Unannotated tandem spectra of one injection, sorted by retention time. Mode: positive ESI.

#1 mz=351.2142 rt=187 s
123.113; 21,
135.115; 23,
148.064; 27,
167.072; 23,
177.149; 25,
183.103; 23,
193.090; 26,
198.122; 21,
201.109; 45,
207.116; 22,
215.131; 39,
221.116; 23,
249.148; 24,
265.111; 27,
267.054; 25,
271.090; 24,
279.107; 22,
281.693; 22,
295.165; 21,
303.161; 22,
305.176; 29,
312.111; 22,
316.168; 29,
332.101; 21,
333.206; 56,
335.115; 24,
349.196; 303,
351.214; 999

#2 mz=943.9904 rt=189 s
159.202; 112,
209.106; 99,
223.812; 99,
229.119; 123,
305.153; 117,
307.156; 106,
323.074; 97,
327.089; 112,
343.141; 110,
351.243; 106,
375.086; 99,
381.208; 161,
397.727; 132,
421.265; 108,
422.213; 97,
453.141; 101,
461.551; 97,
473.254; 101,
486.662; 101,
525.289; 108,
545.380; 99,
589.287; 97,
597.359; 97,
611.357; 104,
613.085; 97,
701.334; 104,
939.396; 101,
943.992; 999

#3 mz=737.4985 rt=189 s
142.076; 94,
155.108; 77,
178.168; 100,
182.068; 89,
209.077; 77,
211.143; 79,
243.128; 85,
244.143; 77,
249.148; 89,
261.135; 82,
287.103; 87,
326.154; 77,
365.157; 112,
365.183; 79,
417.231; 87,
426.235; 92,
453.213; 82,
467.174; 77,
474.207; 79,
502.721; 80,
581.170; 84,
585.328; 82,
630.330; 84,
635.221; 107,
717.427; 84,
735.387; 82,
735.431; 164,
737.500; 999

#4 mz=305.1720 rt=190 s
93.074; 27,
135.118; 30,
147.140; 36,
150.107; 27,
151.001; 28,
163.148; 28,
169.108; 30,
179.102; 27,
188.986; 27,
193.083; 27,
205.119; 29,
207.151; 27,
209.152; 29,
215.180; 56,
223.205; 27,
230.211; 40,
233.188; 52,
239.215; 35,
245.124; 27,
270.152; 32,
272.164; 27,
287.211; 32,
289.175; 29,
289.209; 28,
290.180; 32,
291.195; 30,
303.154; 70,
305.172; 999

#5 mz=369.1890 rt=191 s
140.923; 41,
145.112; 35,
161.028; 35,
195.098; 43,
218.199; 46,
221.096; 35,
227.132; 37,
234.156; 36,
237.111; 35,
241.031; 37,
241.083; 35,
251.128; 68,
255.121; 137,
267.089; 39,
268.177; 35,
269.133; 36,
278.163; 39,
285.056; 38,
303.047; 41,
329.069; 37,
333.194; 35,
339.156; 39,
343.204; 37,
351.382; 40,
352.216; 40,
367.204; 55,
367.239; 40,
369.186; 999

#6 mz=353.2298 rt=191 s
95.086; 104,
107.048; 126,
123.048; 94,
139.079; 89,
149.099; 124,
153.065; 102,
168.151; 98,
173.073; 94,
185.020; 102,
189.128; 96,
201.007; 92,
207.068; 98,
207.139; 130,
212.075; 124,
217.172; 136,
223.128; 92,
241.068; 98,
261.180; 98,
275.075; 102,
291.225; 94,
297.124; 121,
306.208; 130,
321.170; 96,
335.250; 124,
337.219; 100,
351.215; 298,
351.288; 104,
353.230; 999

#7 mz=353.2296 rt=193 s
119.086; 74,
143.091; 76,
144.095; 82,
151.070; 73,
153.090; 76,
161.099; 82,
169.100; 128,
179.106; 81,
187.007; 71,
207.062; 73,
207.096; 89,
213.036; 71,
213.091; 79,
219.132; 73,
229.065; 87,
245.121; 77,
246.091; 89,
246.150; 76,
270.113; 76,
274.099; 77,
289.096; 84,
293.874; 74,
296.070; 84,
326.029; 81,
335.209; 73,
351.213; 191,
351.259; 90,
353.230; 999

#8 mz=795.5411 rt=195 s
213.114; 93,
240.988; 79,
243.171; 119,
250.170; 79,
271.154; 85,
328.185; 79,
334.201; 106,
351.912; 85,
353.225; 91,
355.205; 85,
357.109; 89,
367.241; 79,
368.088; 104,
369.208; 85,
377.232; 95,
393.192; 83,
400.092; 83,
405.236; 100,
411.216; 125,
433.222; 87,
453.332; 79,
459.838; 85,
549.216; 97,
566.122; 89,
613.347; 91,
719.273; 100,
779.246; 119,
795.539; 999

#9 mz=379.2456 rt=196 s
112.024; 42,
177.123; 40,
183.069; 48,
195.097; 48,
220.147; 49,
222.106; 42,
230.157; 41,
237.077; 39,
239.002; 61,
239.135; 47,
244.156; 52,
245.012; 48,
251.036; 44,
263.084; 43,
263.113; 52,
274.982; 42,
275.201; 46,
279.017; 49,
295.192; 40,
303.108; 42,
327.212; 50,
335.122; 39,
338.129; 47,
363.213; 43,
365.215; 44,
377.189; 51,
377.225; 165,
379.246; 999

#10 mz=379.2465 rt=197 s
109.069; 33,
130.035; 24,
137.038; 31,
165.092; 33,
165.158; 23,
169.160; 28,
187.039; 28,
202.081; 25,
205.051; 32,
225.073; 26,
239.045; 31,
243.180; 24,
257.085; 33,
263.100; 24,
299.124; 24,
299.196; 32,
304.035; 25,
305.154; 27,
307.170; 24,
320.133; 32,
327.248; 24,
335.220; 26,
336.997; 24,
337.110; 24,
341.205; 24,
362.224; 27,
377.229; 82,
379.244; 999

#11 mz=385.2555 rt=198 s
131.081; 53,
136.977; 60,
157.060; 55,
200.894; 59,
207.099; 53,
219.138; 68,
240.096; 55,
240.985; 125,
242.074; 53,
252.122; 60,
267.067; 58,
270.149; 72,
275.192; 53,
277.191; 59,
306.149; 63,
307.189; 86,
310.977; 54,
312.903; 53,
314.136; 63,
316.225; 53,
316.926; 54,
347.155; 64,
367.217; 83,
371.134; 64,
377.719; 55,
383.152; 115,
383.290; 53,
385.257; 999

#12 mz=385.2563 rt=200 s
99.082; 22,
120.036; 21,
151.109; 21,
205.133; 54,
228.099; 23,
251.125; 50,
269.137; 51,
305.117; 22,
307.190; 29,
345.246; 21,
349.193; 28,
383.204; 507,
385.255; 999

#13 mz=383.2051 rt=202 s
95.087; 9,
123.073; 8,
155.068; 25,
175.044; 9,
185.131; 8,
224.128; 8,
235.202; 14,
251.127; 33,
252.131; 27,
253.209; 14,
265.077; 8,
269.135; 65,
269.208; 8,
270.140; 19,
290.200; 8,
291.208; 10,
303.159; 17,
307.181; 21,
308.191; 9,
309.161; 9,
320.236; 9,
328.253; 8,
340.936; 9,
365.089; 9,
380.246; 26,
381.252; 15,
381.295; 10,
383.204; 999

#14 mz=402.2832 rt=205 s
52.930; 98,
133.103; 113,
135.078; 94,
136.112; 84,
151.150; 98,
158.116; 146,
170.202; 88,
174.078; 357,
175.077; 92,
196.116; 81,
221.084; 96,
225.082; 90,
230.137; 355,
230.184; 104,
231.142; 81,
251.086; 90,
255.057; 88,
265.900; 86,
279.240; 82,
286.200; 345,
290.156; 88,
291.113; 253,
321.106; 84,
323.167; 90,
339.218; 82,
341.135; 82,
342.266; 184,
402.282; 999

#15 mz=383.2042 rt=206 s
131.086; 34,
155.168; 42,
171.140; 39,
174.968; 45,
183.127; 38,
187.113; 60,
193.026; 38,
199.169; 38,
239.095; 38,
247.135; 37,
249.147; 37,
251.124; 56,
261.090; 34,
269.136; 113,
273.065; 37,
275.197; 38,
294.095; 36,
305.143; 49,
307.079; 39,
312.167; 34,
336.205; 40,
345.227; 37,
365.344; 35,
367.210; 38,
372.369; 38,
380.243; 60,
381.258; 561,
383.203; 999

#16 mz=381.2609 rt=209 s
107.091; 69,
147.123; 47,
177.139; 49,
181.081; 56,
193.148; 56,
219.000; 57,
219.091; 60,
229.155; 56,
235.071; 60,
248.168; 53,
263.165; 57,
273.121; 49,
277.059; 73,
303.153; 100,
303.199; 69,
316.200; 108,
322.132; 49,
335.209; 53,
352.102; 56,
361.247; 52,
362.250; 52,
362.292; 50,
365.199; 52,
368.161; 51,
378.226; 64,
379.183; 111,
379.242; 312,
381.260; 999

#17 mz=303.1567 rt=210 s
96.047; 56,
97.072; 56,
99.047; 56,
113.134; 51,
127.115; 54,
153.129; 53,
155.086; 63,
156.079; 57,
173.088; 78,
175.116; 54,
179.080; 72,
182.138; 51,
182.974; 62,
183.065; 54,
203.183; 58,
223.943; 53,
226.009; 61,
261.135; 59,
262.081; 57,
267.096; 57,
269.208; 57,
274.122; 68,
282.084; 64,
283.164; 54,
283.198; 59,
285.194; 73,
301.133; 73,
303.158; 999

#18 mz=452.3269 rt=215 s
109.103; 48,
137.131; 57,
151.146; 67,
155.090; 94,
163.147; 52,
164.093; 55,
177.161; 72,
218.195; 51,
225.221; 135,
235.205; 85,
253.214; 184,
254.218; 71,
290.199; 80,
290.700; 49,
291.158; 60,
299.206; 495,
299.706; 172,
308.211; 999,
308.713; 310,
309.174; 603,
309.210; 112,
310.177; 61,
311.180; 85,
327.184; 389,
328.189; 53,
345.186; 61,
363.205; 50,
405.198; 65

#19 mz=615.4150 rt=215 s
95.105; 89,
122.123; 98,
207.215; 130,
217.069; 98,
225.228; 96,
253.218; 120,
279.160; 123,
291.161; 189,
309.174; 962,
310.175; 152,
311.173; 118,
311.221; 145,
325.164; 143,
327.187; 582,
327.230; 179,
328.187; 272,
329.170; 211,
330.167; 164,
331.192; 405,
333.207; 253,
349.142; 96,
350.155; 108,
365.142; 106,
430.304; 95,
579.384; 187,
597.401; 351,
598.404; 160,
615.415; 999

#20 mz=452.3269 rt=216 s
155.140; 46,
165.127; 45,
207.210; 50,
217.198; 88,
225.222; 47,
235.203; 159,
244.150; 50,
253.217; 283,
254.223; 64,
255.127; 49,
265.183; 61,
271.226; 52,
290.201; 119,
291.164; 70,
299.204; 929,
299.708; 247,
300.208; 86,
301.209; 45,
308.211; 999,
308.712; 435,
309.175; 379,
309.209; 66,
310.177; 111,
311.176; 54,
327.184; 350,
328.185; 67,
345.192; 55,
405.194; 49

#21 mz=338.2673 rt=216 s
135.044; 22,
141.018; 24,
165.015; 26,
165.133; 27,
199.011; 22,
222.118; 24,
239.153; 30,
249.078; 26,
258.282; 23,
268.167; 23,
272.207; 22,
278.007; 25,
290.213; 31,
290.692; 22,
291.161; 31,
293.181; 23,
298.685; 28,
299.199; 48,
299.706; 53,
300.713; 23,
309.164; 31,
314.136; 27,
323.181; 29,
325.145; 37,
335.217; 72,
336.182; 22,
336.222; 308,
338.267; 999

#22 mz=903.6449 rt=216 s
309.173; 306,
310.175; 55,
327.185; 367,
328.187; 89,
345.195; 144,
561.383; 41,
579.393; 350,
580.395; 185,
597.401; 368,
598.401; 100,
615.413; 999,
616.414; 334,
617.416; 73

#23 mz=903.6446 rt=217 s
309.173; 226,
327.182; 326,
328.187; 49,
333.200; 56,
345.193; 145,
561.379; 59,
579.392; 353,
580.396; 136,
597.401; 310,
598.404; 126,
615.413; 999,
616.414; 338,
617.418; 68,
619.405; 51,
621.428; 43

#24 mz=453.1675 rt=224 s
127.008; 46,
133.082; 41,
210.042; 42,
239.161; 999,
240.160; 151,
241.037; 42,
243.140; 43,
247.136; 42,
264.244; 42,
308.221; 65,
309.175; 44,
399.388; 44,
402.253; 44,
413.262; 50,
415.164; 42,
451.281; 53,
453.166; 461

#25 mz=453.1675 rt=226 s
114.091; 128,
117.072; 56,
153.095; 59,
153.829; 56,
191.098; 57,
233.064; 63,
237.118; 70,
239.162; 456,
251.127; 60,
255.127; 79,
257.162; 59,
261.106; 60,
283.245; 61,
290.214; 86,
297.879; 61,
308.225; 204,
309.233; 115,
350.662; 74,
367.180; 57,
369.169; 63,
371.007; 61,
371.180; 57,
377.127; 73,
395.088; 73,
413.204; 59,
413.264; 63,
451.315; 118,
453.164; 999

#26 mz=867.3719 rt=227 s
437.188; 59,
453.167; 999,
454.170; 238,
455.165; 134

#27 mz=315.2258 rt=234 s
73.019; 57,
91.052; 50,
97.062; 65,
97.101; 55,
101.008; 54,
101.057; 52,
106.070; 65,
107.087; 51,
122.101; 51,
149.097; 56,
154.027; 52,
158.109; 62,
159.077; 51,
179.099; 50,
179.968; 55,
181.124; 55,
197.140; 66,
206.132; 55,
224.110; 56,
239.162; 999,
240.124; 52,
240.160; 85,
257.172; 57,
259.132; 78,
277.055; 59,
290.139; 62,
313.210; 92,
315.223; 428

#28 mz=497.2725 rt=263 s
123.088; 90,
125.095; 72,
155.063; 83,
209.149; 62,
226.952; 72,
231.154; 72,
245.080; 73,
245.158; 68,
252.125; 63,
269.034; 63,
269.136; 111,
275.094; 67,
282.916; 83,
285.086; 86,
290.865; 68,
327.248; 63,
345.016; 67,
361.228; 65,
383.203; 76,
384.202; 65,
415.067; 85,
419.176; 63,
421.126; 88,
425.204; 67,
472.133; 65,
494.565; 67,
495.318; 80,
497.270; 999

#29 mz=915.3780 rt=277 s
185.047; 573,
235.059; 460,
281.098; 629,
339.193; 483,
357.918; 460,
367.134; 505,
391.059; 449,
454.934; 494,
531.020; 494,
565.998; 427,
566.941; 528,
586.869; 483,
654.908; 494,
669.778; 460,
671.870; 427,
677.989; 741,
685.892; 427,
712.430; 460,
743.324; 483,
748.798; 415,
789.987; 999,
796.300; 483,
817.750; 438,
837.094; 427,
880.455; 438,
882.889; 517,
883.854; 449,
915.376; 505

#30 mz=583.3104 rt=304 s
108.982; 84,
251.123; 220,
255.121; 88,
256.126; 109,
288.928; 88,
334.124; 101,
339.035; 98,
351.175; 142,
352.181; 142,
369.192; 86,
370.122; 92,
370.182; 90,
372.400; 78,
372.865; 131,
427.835; 84,
439.268; 100,
441.310; 107,
460.906; 103,
479.366; 82,
521.888; 86,
529.476; 115,
530.269; 109,
545.082; 86,
556.845; 82,
563.274; 78,
581.207; 133,
581.309; 408,
583.308; 999

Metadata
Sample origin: Cyanobacteria
Acquired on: maXis
Preparation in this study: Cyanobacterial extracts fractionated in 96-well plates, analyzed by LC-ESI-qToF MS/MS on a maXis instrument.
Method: LC-ESI-qToF MS/MS, maXis
Project: Cyanobacteria
